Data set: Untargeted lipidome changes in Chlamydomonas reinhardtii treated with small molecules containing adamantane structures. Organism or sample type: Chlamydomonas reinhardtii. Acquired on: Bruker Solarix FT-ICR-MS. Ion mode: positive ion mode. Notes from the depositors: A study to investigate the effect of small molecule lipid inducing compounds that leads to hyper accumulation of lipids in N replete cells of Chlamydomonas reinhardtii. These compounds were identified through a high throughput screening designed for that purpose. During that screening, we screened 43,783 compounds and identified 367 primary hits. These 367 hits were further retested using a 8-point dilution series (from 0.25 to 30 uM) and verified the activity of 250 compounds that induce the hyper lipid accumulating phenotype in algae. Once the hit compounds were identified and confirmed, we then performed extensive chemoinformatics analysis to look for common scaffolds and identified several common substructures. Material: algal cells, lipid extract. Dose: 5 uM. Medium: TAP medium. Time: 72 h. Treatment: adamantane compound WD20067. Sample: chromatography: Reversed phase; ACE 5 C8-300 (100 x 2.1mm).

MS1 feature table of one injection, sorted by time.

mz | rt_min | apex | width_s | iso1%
1088.448 | 23.81 | 2.2e6 | 16 | -
934.743 | 23.81 | 2.2e6 | 6 | -
1809.875 | 23.82 | 7.0e6 | 8 | -
960.530 | 23.82 | 2.8e6 | 12 | -
981.567 | 23.82 | 2.4e6 | 13 | -
1683.063 | 23.83 | 7.5e6 | 15 | 89
577.495 | 23.83 | 4.0e6 | 5 | 45
970.576 | 23.83 | 3.0e6 | 10 | 69
443.236 | 23.83 | 2.7e6 | 29 | -
885.316 | 23.83 | 2.6e6 | 24 | 63
970.507 | 23.83 | 2.0e6 | 24 | 92
917.460 | 23.84 | 5.2e6 | 27 | 70
1928.114 | 23.84 | 4.2e6 | 8 | -
1671.997 | 23.84 | 2.7e6 | 20 | 103
834.598 | 23.84 | 2.1e6 | 7 | -
1087.527 | 23.85 | 9.7e6 | 41 | 73
1870.919 | 23.85 | 5.1e6 | 23 | 137
960.599 | 23.85 | 3.8e6 | 6 | 60
1769.972 | 23.85 | 3.4e6 | 9 | -
749.510 | 23.85 | 3.0e6 | 11 | -
871.516 | 23.87 | 9.4e6 | 6 | 57
766.474 | 23.87 | 7.9e6 | 9 | 47
442.734 | 23.87 | 4.7e6 | 29 | -
577.481 | 23.87 | 4.1e6 | 10 | 41
1515.001 | 23.87 | 3.5e6 | 9 | 84
821.008 | 23.87 | 2.9e6 | 13 | 121
442.751 | 23.87 | 2.7e6 | 23 | 62
1087.304 | 23.87 | 2.6e6 | 42 | -
577.444 | 23.87 | 2.2e6 | 12 | -
981.500 | 23.87 | 2.0e6 | 37 | -
766.514 | 23.88 | 1.1e7 | 8 | 38
885.376 | 23.88 | 8.5e6 | 31 | 61
1641.457 | 23.88 | 7.7e6 | 12 | 103
917.552 | 23.88 | 7.3e6 | 28 | 64
978.416 | 23.88 | 6.1e6 | 41 | -
980.419 | 23.88 | 2.5e6 | 41 | -
1763.984 | 23.89 | 6.9e6 | 11 | 116
766.427 | 23.89 | 5.3e6 | 11 | 44
960.625 | 23.89 | 3.4e6 | 5 | 47
1770.975 | 23.89 | 3.3e6 | 9 | 60
1110.677 | 23.89 | 2.9e6 | 35 | -
1777.372 | 23.89 | 2.5e6 | 14 | 128
1088.454 | 23.89 | 2.1e6 | 17 | -
894.667 | 23.91 | 3.7e6 | 31 | -
1644.771 | 23.92 | 2.5e6 | 9 | -
981.602 | 23.92 | 2.4e6 | 43 | -
978.536 | 23.98 | 6.7e6 | 5 | -
980.600 | 23.98 | 6.2e6 | 33 | -
893.236 | 23.98 | 5.9e6 | 25 | 60
1932.301 | 23.98 | 5.2e6 | 7 | -
894.014 | 23.98 | 4.6e6 | 20 | -
1873.914 | 23.98 | 4.4e6 | 11 | 57
1928.144 | 23.98 | 4.1e6 | 7 | -
223.381 | 23.98 | 3.8e6 | 33 | -
297.837 | 23.98 | 3.4e6 | 35 | -
1790.649 | 23.98 | 2.7e6 | 13 | -
892.476 | 23.99 | 8.7e6 | 14 | -
979.419 | 23.99 | 4.7e6 | 42 | -
1790.363 | 23.99 | 2.6e6 | 18 | 40
951.467 | 23.99 | 2.5e6 | 37 | -
1789.104 | 24.00 | 6.0e6 | 7 | -
1871.743 | 24.00 | 3.4e6 | 11 | 79
446.225 | 24.00 | 3.4e6 | 15 | -
893.165 | 24.00 | 3.4e6 | 23 | 157
892.977 | 24.00 | 2.8e6 | 16 | -
892.419 | 24.01 | 1.0e7 | 17 | -
1784.942 | 24.01 | 9.4e6 | 11 | -
892.356 | 24.01 | 6.7e6 | 15 | -
297.830 | 24.01 | 6.2e6 | 32 | 64
297.845 | 24.01 | 5.5e6 | 29 | 57
223.376 | 24.01 | 3.6e6 | 33 | -
2233.712 | 24.01 | 3.5e6 | 10 | -
223.631 | 24.01 | 2.2e6 | 31 | -
223.627 | 24.01 | 2.1e6 | 32 | -
892.509 | 24.02 | 1.2e7 | 27 | -
893.871 | 24.02 | 4.6e6 | 21 | 35
893.976 | 24.02 | 4.2e6 | 17 | -
892.865 | 24.02 | 3.1e6 | 20 | -
893.015 | 24.02 | 3.1e6 | 19 | -
298.171 | 24.02 | 2.3e6 | 33 | 34
447.267 | 24.03 | 6.2e6 | 35 | -
1791.961 | 24.03 | 4.0e6 | 17 | 31
297.852 | 24.03 | 3.6e6 | 14 | 44
2234.614 | 24.03 | 3.2e6 | 5 | -
1944.878 | 24.03 | 2.8e6 | 7 | -
2003.116 | 24.03 | 2.1e6 | 21 | -
1873.066 | 24.04 | 2.9e6 | 13 | -
1871.061 | 24.05 | 2.4e6 | 14 | -
446.765 | 24.06 | 1.0e7 | 12 | -
1554.433 | 24.06 | 7.0e6 | 11 | -
1087.450 | 24.06 | 2.7e6 | 17 | -
752.559 | 24.06 | 2.1e6 | 15 | 53
777.465 | 24.08 | 2.9e6 | 12 | -
1554.714 | 24.09 | 8.4e6 | 5 | -
1932.338 | 24.09 | 5.3e6 | 11 | -
777.863 | 24.09 | 2.5e6 | 11 | 75
1483.854 | 24.09 | 2.1e6 | 6 | -
1924.039 | 24.10 | 2.9e6 | 7 | -
951.564 | 24.10 | 2.7e6 | 18 | -
1559.737 | 24.10 | 2.2e6 | 3 | -
1556.188 | 24.11 | 3.6e6 | 6 | 88
1645.940 | 24.11 | 3.1e6 | 5 | -
1622.875 | 24.11 | 2.8e6 | 3 | 108
1640.863 | 24.12 | 8.0e6 | 5 | 146
979.562 | 24.12 | 5.7e6 | 7 | -
663.408 | 24.13 | 7.7e6 | 5 | -
897.523 | 24.13 | 5.9e6 | 34 | -
778.091 | 24.13 | 3.8e6 | 9 | 95
1483.953 | 24.13 | 3.7e6 | 17 | 104
777.968 | 24.14 | 6.0e6 | 13 | 106
680.436 | 24.14 | 4.3e6 | 6 | -
750.568 | 24.15 | 7.4e6 | 13 | -
1669.040 | 24.15 | 6.0e6 | 9 | 101
1646.049 | 24.15 | 4.4e6 | 13 | 73
1613.938 | 24.15 | 3.6e6 | 8 | 143
778.564 | 24.15 | 2.5e6 | 11 | -
748.462 | 24.16 | 1.0e7 | 11 | 54
446.802 | 24.16 | 9.3e6 | 23 | 72
752.584 | 24.16 | 7.4e6 | 15 | 48
776.517 | 24.16 | 6.9e6 | 14 | 52
978.559 | 24.16 | 6.9e6 | 7 | -
1644.979 | 24.16 | 6.1e6 | 5 | -
1647.485 | 24.16 | 6.0e6 | 8 | 128
297.878 | 24.16 | 4.8e6 | 8 | 70
663.354 | 24.16 | 3.8e6 | 13 | 52
1509.962 | 24.16 | 3.5e6 | 12 | 98
1640.466 | 24.16 | 2.9e6 | 9 | -
824.025 | 24.16 | 2.4e6 | 5 | 127
374.294 | 24.16 | 2.2e6 | 9 | -
824.160 | 24.16 | 2.1e6 | 6 | 137
876.643 | 24.16 | 2.0e6 | 13 | -
1647.739 | 24.18 | 8.7e6 | 7 | 136
1622.998 | 24.18 | 8.7e6 | 9 | 115
386.278 | 24.18 | 6.8e6 | 9 | 44
1940.705 | 24.18 | 4.7e6 | 11 | -
1640.717 | 24.18 | 3.9e6 | 6 | 132
748.417 | 24.19 | 7.7e6 | 12 | 50
960.591 | 24.19 | 4.5e6 | 4 | -
386.320 | 24.19 | 4.3e6 | 8 | 42
721.488 | 24.19 | 4.2e6 | 11 | 68
1342.859 | 24.19 | 3.2e6 | 8 | 96
734.573 | 24.19 | 3.1e6 | 14 | -
840.600 | 24.19 | 2.5e6 | 7 | 59
939.427 | 24.19 | 2.2e6 | 8 | 68
1410.826 | 24.20 | 9.0e6 | 7 | 91
663.419 | 24.20 | 8.6e6 | 3 | 45
1936.513 | 24.20 | 5.9e6 | 11 | -
840.632 | 24.20 | 5.1e6 | 8 | -
663.397 | 24.20 | 4.9e6 | 7 | -
1434.971 | 24.20 | 4.8e6 | 7 | 99
1434.882 | 24.20 | 4.0e6 | 5 | 96
722.510 | 24.20 | 3.9e6 | 9 | 48
1526.619 | 24.20 | 3.6e6 | 7 | 94
960.454 | 24.20 | 3.3e6 | 9 | 60
1596.986 | 24.20 | 2.7e6 | 10 | 127
1410.535 | 24.20 | 2.4e6 | 8 | 86
798.588 | 24.20 | 2.1e6 | 8 | -
1812.808 | 24.20 | 2.0e6 | 5 | 99
1634.967 | 24.21 | 5.4e6 | 11 | 54
960.531 | 24.21 | 5.2e6 | 8 | 61
1532.023 | 24.21 | 5.1e6 | 8 | 96
939.520 | 24.21 | 4.4e6 | 5 | 78
1670.979 | 24.21 | 3.6e6 | 3 | -
1924.050 | 24.21 | 3.0e6 | 3 | -
575.470 | 24.21 | 2.4e6 | 8 | -
680.427 | 24.21 | 2.4e6 | 8 | -
257.518 | 24.21 | 2.2e6 | 8 | -
257.528 | 24.21 | 2.0e6 | 7 | -
960.630 | 24.22 | 1.1e7 | 6 | 50
680.463 | 24.22 | 8.0e6 | 11 | 46
776.468 | 24.22 | 5.3e6 | 15 | -
634.526 | 24.22 | 4.5e6 | 13 | 47
885.491 | 24.22 | 4.1e6 | 6 | 58
575.493 | 24.22 | 3.9e6 | 9 | 39
918.466 | 24.22 | 3.9e6 | 13 | -
374.241 | 24.22 | 3.4e6 | 13 | 45
777.499 | 24.22 | 3.1e6 | 9 | -
1690.840 | 24.22 | 2.8e6 | 6 | 108
752.553 | 24.22 | 2.3e6 | 12 | -
952.567 | 24.22 | 2.3e6 | 17 | -
1632.960 | 24.23 | 6.5e6 | 13 | -
1495.002 | 24.23 | 5.6e6 | 7 | 87
1812.063 | 24.23 | 3.3e6 | 8 | -
919.555 | 24.23 | 3.0e6 | 10 | -
388.269 | 24.23 | 2.5e6 | 13 | -
750.464 | 24.23 | 2.3e6 | 16 | -
1691.124 | 24.24 | 1.1e7 | 8 | 117
730.519 | 24.24 | 6.7e6 | 4 | -
903.534 | 24.24 | 2.6e6 | 11 | -
1690.572 | 24.24 | 2.5e6 | 7 | 94
802.597 | 24.24 | 2.5e6 | 15 | 51
1393.990 | 24.24 | 2.4e6 | 8 | 87
1531.905 | 24.24 | 2.1e6 | 7 | 98
917.463 | 24.25 | 6.3e6 | 12 | -
917.389 | 24.25 | 3.8e6 | 13 | 61
1708.068 | 24.25 | 2.9e6 | 10 | 91
1944.938 | 24.25 | 2.9e6 | 7 | -
1633.964 | 24.26 | 6.9e6 | 13 | -
869.387 | 24.26 | 5.3e6 | 9 | 61
1813.064 | 24.26 | 4.6e6 | 9 | 72
